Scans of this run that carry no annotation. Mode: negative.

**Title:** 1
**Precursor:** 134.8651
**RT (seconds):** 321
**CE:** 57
m/e,intensity
70.038,3
92.025,4
124.959,3
128.002,3
134.865,100
END

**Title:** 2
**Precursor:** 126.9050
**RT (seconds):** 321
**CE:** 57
m/e,intensity
123.906,1
126.905,100
END

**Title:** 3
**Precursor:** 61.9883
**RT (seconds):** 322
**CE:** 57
m/e,intensity
61.988,100
END

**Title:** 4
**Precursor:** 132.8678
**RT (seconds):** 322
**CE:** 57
m/e,intensity
57.324,3
62.086,3
103.415,3
105.561,3
107.581,3
113.235,3
115.921,4
132.868,100
END

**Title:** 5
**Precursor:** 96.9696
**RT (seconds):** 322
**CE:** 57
m/e,intensity
63.886,2
78.959,100
96.970,12
END

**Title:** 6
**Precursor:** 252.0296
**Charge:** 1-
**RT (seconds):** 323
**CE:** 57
m/e,intensity
57.126,14
61.988,100
65.261,12
96.857,13
135.501,14
144.111,13
174.565,12
219.737,28
END

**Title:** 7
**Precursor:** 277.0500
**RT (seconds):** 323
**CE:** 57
m/e,intensity
51.620,75
69.489,74
75.080,75
91.874,75
192.989,100
246.669,80
END

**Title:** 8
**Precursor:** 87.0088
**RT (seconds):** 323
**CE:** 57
m/e,intensity
63.870,5
87.009,100
END

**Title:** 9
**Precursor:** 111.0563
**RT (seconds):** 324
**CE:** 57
m/e,intensity
61.032,84
80.219,100
83.898,88
87.779,83
END

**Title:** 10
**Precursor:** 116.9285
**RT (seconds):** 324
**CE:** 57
m/e,intensity
73.029,17
91.083,3
99.926,66
104.924,3
116.929,100
END

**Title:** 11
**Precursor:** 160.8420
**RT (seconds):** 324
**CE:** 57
m/e,intensity
60.812,2
73.166,2
83.774,2
86.180,2
87.009,4
97.731,2
102.250,2
116.928,6
160.842,100
END

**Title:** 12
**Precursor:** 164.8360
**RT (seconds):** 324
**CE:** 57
m/e,intensity
55.774,5
75.371,6
79.013,5
83.993,6
97.442,6
109.392,5
128.290,5
135.687,6
147.738,6
164.836,100
END

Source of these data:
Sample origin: Homo sapiens
Instrument: Thermo Q Exactive HF hybrid Orbitrap
This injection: material: A549 cells; strain: A549; time: 4 days; treatment: mock infection (DMEM only); genotype: Human
Title: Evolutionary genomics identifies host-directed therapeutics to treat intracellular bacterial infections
